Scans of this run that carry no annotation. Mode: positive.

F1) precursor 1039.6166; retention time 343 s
Ion m/z = 520.3318 184.0749 521.3378 104.1068 502.2851 542.3190 395.2906 524.2620 522.3275 481.2338 503.2977 185.0761 396.2995
Relative intensity = 999 257 257 143 104 67 67 60 57 44 43 35 35

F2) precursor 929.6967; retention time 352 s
Ion m/z = 496.3372 184.0727 497.3404 104.1081 498.3453 478.3308
Relative intensity = 999 394 260 129 61 55

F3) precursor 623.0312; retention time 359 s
Ion m/z = 540.0062 623.0301 477.9871 558.0134 475.9949 393.9686 455.9856 415.9726 413.9736 331.9529 541.0142 351.9601 289.9398 184.0732
Relative intensity = 999 956 420 350 330 285 226 176 174 152 115 103 95 92

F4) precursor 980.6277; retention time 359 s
Ion m/z = 480.3086 339.2855 482.3591 462.3000 481.3128 340.2912 184.0744 483.3690 104.1083 463.3018 216.0613 419.2539 545.2953 465.2950
Relative intensity = 999 946 802 297 257 210 136 115 113 107 94 92 87 78

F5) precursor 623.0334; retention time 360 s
Ion m/z = 623.0309 540.0053 558.0217 477.9878 393.9672 475.9930 455.9856 413.9677 184.0727 165.0921 415.9740 289.9404 541.0185 331.9517
Relative intensity = 999 993 365 354 293 273 243 174 173 167 163 117 102 102

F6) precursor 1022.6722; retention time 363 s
Ion m/z = 522.3555 523.3594 184.0741 104.1097 524.3583 505.2889 544.3413 504.3431 522.2408 465.2964 339.2913 185.0778
Relative intensity = 999 277 255 145 63 54 54 49 47 36 33 31

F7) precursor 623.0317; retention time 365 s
Ion m/z = 540.0059 184.0729 623.0313 477.9873 558.0085 413.3718 413.9750 455.9812 475.9924 393.9662 541.0087 331.9533 415.9693 351.9600
Relative intensity = 999 815 784 389 257 204 204 199 188 161 130 122 115 94

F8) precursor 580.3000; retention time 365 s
Ion m/z = 557.2857 184.0748 165.0914 580.2930 558.2859 539.2724 557.2141 559.2850 521.2615 544.2860 575.2878 147.1156 147.9936 526.2802
Relative intensity = 999 972 656 602 532 410 239 209 170 154 151 131 126 118

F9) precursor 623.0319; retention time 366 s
Ion m/z = 540.0073 623.0314 184.0751 477.9891 558.0162 475.9951 455.9882 393.9732 413.9735 415.9696 541.0049 351.9586 331.9480 413.3766
Relative intensity = 999 914 577 356 262 237 211 189 162 148 124 102 82 64

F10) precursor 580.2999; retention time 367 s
Ion m/z = 184.0701 557.2822 580.3027 165.0901 148.0073 558.2844 575.2790 544.2899 562.2777 184.0343 539.2762 540.2632 526.3135 255.2131
Relative intensity = 999 645 418 254 237 231 158 157 150 147 135 112 97 91

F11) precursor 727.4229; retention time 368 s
Ion m/z = 727.4269 184.0736 104.1086 669.3738 669.4440 233.1896 558.2171 355.2958 293.2115 185.0746 724.4736 186.0699 357.9814 278.2104
Relative intensity = 999 232 38 18 15 15 13 13 13 12 12 11 11 10

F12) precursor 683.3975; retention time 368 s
Ion m/z = 683.3997 184.0737 625.3945 497.3232 185.0766 580.3026 581.3683 186.0783 121.0621 268.2115 681.3713 188.1055 341.2883 627.3649
Relative intensity = 999 175 26 21 19 17 15 15 15 15 15 14 13 13

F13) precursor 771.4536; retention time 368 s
Ion m/z = 771.4524 184.0731 341.3067 628.5494 185.1011 627.5354 104.0996 339.2813 429.3002 234.1867 201.1398 135.1123 131.0887 699.3733
Relative intensity = 999 190 35 29 21 21 21 20 19 19 19 18 18 17

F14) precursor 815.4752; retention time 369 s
Ion m/z = 184.0728 815.4807 185.0783 104.1107 813.4713 277.2124 134.0966 654.2231 544.3400 586.3177 472.2841
Relative intensity = 999 851 118 78 74 47 36 36 35 33 32

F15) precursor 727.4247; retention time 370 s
Ion m/z = 184.0749 727.4202 725.4475 528.3205 189.0821 104.1077 185.0805 146.9830 670.4379 478.3201 520.3367 126.0180 133.1030 233.1918
Relative intensity = 999 450 96 58 54 48 43 39 34 33 33 31 30 30

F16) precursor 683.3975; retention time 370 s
Ion m/z = 683.3983 184.0737 622.0075 681.4241 221.0038 625.4016 383.1898 485.2726 506.3373 666.3623 185.0785 507.2571 508.3259 507.3341
Relative intensity = 999 746 88 84 82 68 66 66 65 64 62 62 61 60

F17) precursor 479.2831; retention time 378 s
Ion m/z = 341.3015 381.3094 310.3088 184.0723 175.1141 161.1384 382.3158 95.0887 165.0909 341.2157 342.3127 267.2730 149.1350 163.1494
Relative intensity = 999 238 148 140 60 57 55 48 47 45 40 36 35 34

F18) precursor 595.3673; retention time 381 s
Ion m/z = 184.0737 133.0833 593.3792 121.0711 291.2341 185.0800 247.1663 184.0296 134.0904 177.1276 455.3702 495.2659 592.3353 552.3563
Relative intensity = 999 239 215 155 152 131 131 108 103 96 89 89 85 84

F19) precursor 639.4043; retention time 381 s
Ion m/z = 184.0746 639.4071 185.0799
Relative intensity = 999 598 58

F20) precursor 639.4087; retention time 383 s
Ion m/z = 639.4069 184.0732 185.0785 199.0950
Relative intensity = 999 312 20 10

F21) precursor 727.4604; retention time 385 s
Ion m/z = 727.4606 184.0727 247.2038
Relative intensity = 999 31 6

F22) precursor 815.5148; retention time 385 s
Ion m/z = 815.5153 184.0735 185.0776 104.1071 133.0847 177.1136 248.2046 292.2442
Relative intensity = 999 130 11 11 11 6 5 5

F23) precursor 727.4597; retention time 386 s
Ion m/z = 727.4598 184.0735 319.2286
Relative intensity = 999 39 7

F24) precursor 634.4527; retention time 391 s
Ion m/z = 184.0737 291.2284 247.2026 133.0875 165.0910 292.2327 209.1178 264.2675 617.4343 248.2155
Relative intensity = 999 149 131 105 75 59 46 41 30 30

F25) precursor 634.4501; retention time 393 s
Ion m/z = 184.0742 165.0900 247.2060 291.2338 133.0904 455.3496 177.1093 184.0261 135.0808 292.2289 121.0654 175.0991 178.1703 248.2109
Relative intensity = 999 196 173 110 79 64 58 42 38 38 38 37 37 36

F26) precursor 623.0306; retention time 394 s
Ion m/z = 540.0074 623.0339 477.9881 558.0148 184.0751 393.9709 455.9876 475.9893 413.9803 331.9540 541.0134 415.9563 373.9663 478.9713
Relative intensity = 999 997 454 358 290 275 210 207 171 159 134 126 98 83

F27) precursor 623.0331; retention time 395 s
Ion m/z = 540.0026 623.0294 477.9873 558.0212 475.9922 393.9669 455.9843 413.9726 415.9771 184.0738 331.9517 541.0014 457.9839 351.9539
Relative intensity = 999 966 502 383 340 325 268 235 142 136 122 119 99 97

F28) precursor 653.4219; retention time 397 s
Ion m/z = 653.4235 184.0743 185.0772 125.0010 184.0192 205.1971
Relative intensity = 999 537 30 28 18 18

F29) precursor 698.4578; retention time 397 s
Ion m/z = 184.0742 698.4532 185.0809
Relative intensity = 999 303 46

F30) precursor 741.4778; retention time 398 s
Ion m/z = 741.4750 184.0734 603.5356 599.4958 313.2632 603.4428 299.0693 306.2809 163.1433 739.4955 362.2972 180.0639 231.0207 499.3175
Relative intensity = 999 253 97 28 27 23 19 18 18 18 18 18 18 17

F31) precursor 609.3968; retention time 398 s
Ion m/z = 609.3961 184.0746 151.0771 175.0763 509.2674 478.3448 185.0650 199.0855 217.0788 205.1220 171.0630 191.1045 347.1685 467.3886
Relative intensity = 999 280 78 35 19 19 19 16 16 15 14 14 13 13

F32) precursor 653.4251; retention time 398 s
Ion m/z = 653.4214 184.0747 185.0697 243.1254 455.3103 127.0431 138.0771 165.0822 247.1598 124.9668 465.3583 591.4145 264.2455 389.2029
Relative intensity = 999 299 27 19 15 13 13 12 12 12 12 12 11 11

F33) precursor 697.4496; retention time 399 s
Ion m/z = 697.4517 184.0743 222.0813 185.0737 354.1327 186.0817 305.2396 183.9829 695.4036
Relative intensity = 999 445 30 29 23 18 16 14 13

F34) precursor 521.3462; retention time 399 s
Ion m/z = 521.3449 184.0737 104.1095 124.9989 185.0801 232.0932 339.2788
Relative intensity = 999 741 198 52 43 31 24

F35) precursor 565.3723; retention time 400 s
Ion m/z = 565.3707 184.0705 528.3093 148.0060 529.3206 199.0927 127.0385 529.2527 218.0699 156.0845 563.3558 303.1433 465.2453 173.0957
Relative intensity = 999 66 46 36 28 23 17 14 13 13 12 12 12 11

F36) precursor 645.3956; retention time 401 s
Ion m/z = 469.3647 470.3662 199.0214 184.0747 645.3895 471.3694 305.2380 165.0952 200.0214 470.2702 133.0897
Relative intensity = 999 389 152 124 87 57 46 44 37 35 31

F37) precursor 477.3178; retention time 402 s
Ion m/z = 477.3175 184.0724 337.1574 377.1925 381.3168 124.9979 162.0251 107.0831 169.1014 475.3492 194.0388 136.0648 175.1108 137.0402
Relative intensity = 999 259 60 56 33 32 27 24 24 24 23 22 21 20

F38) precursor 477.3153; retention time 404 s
Ion m/z = 477.3202 184.0751 337.1603 149.1343 347.0045 165.0896 378.1927 343.2016 153.0853 381.2982 131.0948 177.0922 271.2455 147.0665
Relative intensity = 999 234 36 32 25 24 22 22 22 21 20 20 20 20

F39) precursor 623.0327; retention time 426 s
Ion m/z = 540.0065 623.0348 477.9899 558.0163 393.9739 455.9856 475.9848 415.9708 331.9516 413.9817 541.0091 184.0723 287.9437 373.9648
Relative intensity = 999 591 330 262 215 151 146 135 108 106 91 73 67 61

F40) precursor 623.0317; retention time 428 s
Ion m/z = 540.0067 623.0333 477.9904 558.0165 455.9834 413.9797 393.9680 475.9941 184.0766 457.9868 415.9732 541.0074 264.2673 287.9468
Relative intensity = 999 821 421 278 270 214 210 187 107 100 100 87 87 78

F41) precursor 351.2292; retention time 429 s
Ion m/z = 184.0734 264.2660 265.2692 125.0011 98.9855 185.0834 264.1793 264.2091 161.0945 257.2563
Relative intensity = 999 451 183 143 44 38 37 37 32 30

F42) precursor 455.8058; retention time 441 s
Ion m/z = 184.0730 137.0465 184.0301 211.0797 138.0469 185.0721 213.1040 123.1027 319.1198 278.2660 137.0259 124.9951 219.1776 254.9938
Relative intensity = 999 460 107 80 70 65 54 47 45 43 42 40 39 38

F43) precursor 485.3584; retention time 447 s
Ion m/z = 485.3576 184.0680 483.3734 124.9997 483.3355 133.1003 185.0731 123.1229 198.9783
Relative intensity = 999 198 71 49 38 36 29 28 27

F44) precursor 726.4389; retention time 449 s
Ion m/z = 184.0711 666.4898 726.4373 667.4824 542.4847 668.4958 186.0813 543.4849 544.5009 103.0438 669.5013 146.9797 669.4271 204.0796
Relative intensity = 999 687 470 372 359 241 236 211 185 160 148 131 124 111

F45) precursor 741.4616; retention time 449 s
Ion m/z = 603.5347 184.0724 604.5436 599.5029 741.4632 600.5087 603.3942 306.2733 177.1119 133.0870 184.0328 599.4415 161.1320 337.2638
Relative intensity = 999 429 294 149 133 75 72 62 54 52 42 42 41 41

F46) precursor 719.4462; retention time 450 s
Ion m/z = 184.0728 719.4413 577.5162 575.4965 576.5057 578.5032 133.0843 185.0760 245.1846 716.4126 577.4454 313.2664 177.0920 137.1334
Relative intensity = 999 337 260 115 93 93 63 58 53 53 52 51 49 44

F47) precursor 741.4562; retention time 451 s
Ion m/z = 603.5309 184.0734 604.5292 599.4960 306.2747 600.5019 601.5255 267.2724 307.2961 739.4744 600.4482 185.0867 603.3790 95.0920
Relative intensity = 999 412 256 119 103 76 48 48 42 41 40 35 33 32

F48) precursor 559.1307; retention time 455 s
Ion m/z = 559.1287 287.0008 184.0797 225.0512 301.0522 227.0342 357.0664 356.0788 226.0367 224.0590 223.0670 255.2105 285.0190 167.0078
Relative intensity = 999 57 45 44 43 43 35 33 33 30 28 26 26 25

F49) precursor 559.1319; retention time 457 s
Ion m/z = 559.1325 184.0764 287.0093 557.3842 225.0409 227.0432 522.3411 356.0573 300.0600 223.0644 226.0286 357.0555 228.0396 123.1193
Relative intensity = 999 142 86 69 55 54 52 51 48 44 43 41 40 35

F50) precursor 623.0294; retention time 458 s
Ion m/z = 540.0054 623.0329 477.9883 558.0151 475.9900 413.9732 393.9693 455.9897 415.9720 184.0741 331.9552 353.9586 541.0073 478.9896
Relative intensity = 999 946 439 346 226 201 196 170 162 151 147 122 108 89

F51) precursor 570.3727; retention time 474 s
Ion m/z = 570.3696 552.3620 553.3613 316.1436 554.3895 317.1445 95.0839 184.0806 184.0647 112.0691 215.1105 554.3018 124.9953
Relative intensity = 999 799 217 81 48 47 46 38 27 26 26 25 24

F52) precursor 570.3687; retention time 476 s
Ion m/z = 570.3688 552.3592 553.3628 554.3713 316.1499 184.0744 316.1191 231.0616 284.2926
Relative intensity = 999 930 314 90 55 46 46 32 28

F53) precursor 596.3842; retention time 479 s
Ion m/z = 578.3719 579.3783 596.3864 560.3594 316.1448 580.3759 561.3658 184.0790
Relative intensity = 999 427 186 151 79 63 44 36

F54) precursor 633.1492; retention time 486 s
Ion m/z = 633.1483 264.2650 357.0685 356.0663 184.0724 224.0625 225.0435 301.0492 358.0680 287.0003 167.0382 223.0620 201.0288 265.2401
Relative intensity = 999 104 68 58 56 53 43 43 42 35 35 34 31 31

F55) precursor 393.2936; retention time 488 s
Ion m/z = 149.0221 184.0728 393.2956 264.2594 105.0740 185.0671 281.1714 167.0352 127.0034 202.0984 262.2505
Relative intensity = 999 326 241 162 80 78 77 73 70 54 52

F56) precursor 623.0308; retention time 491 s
Ion m/z = 623.0356 540.0032 477.9822 558.0195 393.9727 455.9835 541.0060 475.9926 413.9776 415.9679 351.9605 331.9566 264.2652 411.9794
Relative intensity = 999 809 391 331 228 215 166 148 140 112 105 87 62 62

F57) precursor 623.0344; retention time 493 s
Ion m/z = 540.0078 623.0330 477.9900 558.0103 393.9698 475.9966 455.9834 331.9532 541.0077 413.9729 415.9741 351.9631 264.2668 289.9390
Relative intensity = 999 926 390 340 244 219 213 165 158 147 146 141 104 89

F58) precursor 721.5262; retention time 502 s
Ion m/z = 184.0736 721.5200 185.0765 361.2778 577.5227 681.4970
Relative intensity = 999 658 117 69 63 30

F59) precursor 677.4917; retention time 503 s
Ion m/z = 677.4940 184.0706 200.9546 313.2725 537.5312 236.0889 339.1943 204.0919 272.1746
Relative intensity = 999 257 40 30 23 21 19 18 18

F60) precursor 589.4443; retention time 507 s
Ion m/z = 589.4395 171.0652 463.3017 199.1023 337.1630 337.1373 586.3126 587.3275 586.2827 269.1920 188.0696 205.0822 335.2423 217.1938
Relative intensity = 999 34 26 21 19 17 17 17 16 16 15 14 14 14

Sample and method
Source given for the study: animalia
Mass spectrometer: maXis
Preparation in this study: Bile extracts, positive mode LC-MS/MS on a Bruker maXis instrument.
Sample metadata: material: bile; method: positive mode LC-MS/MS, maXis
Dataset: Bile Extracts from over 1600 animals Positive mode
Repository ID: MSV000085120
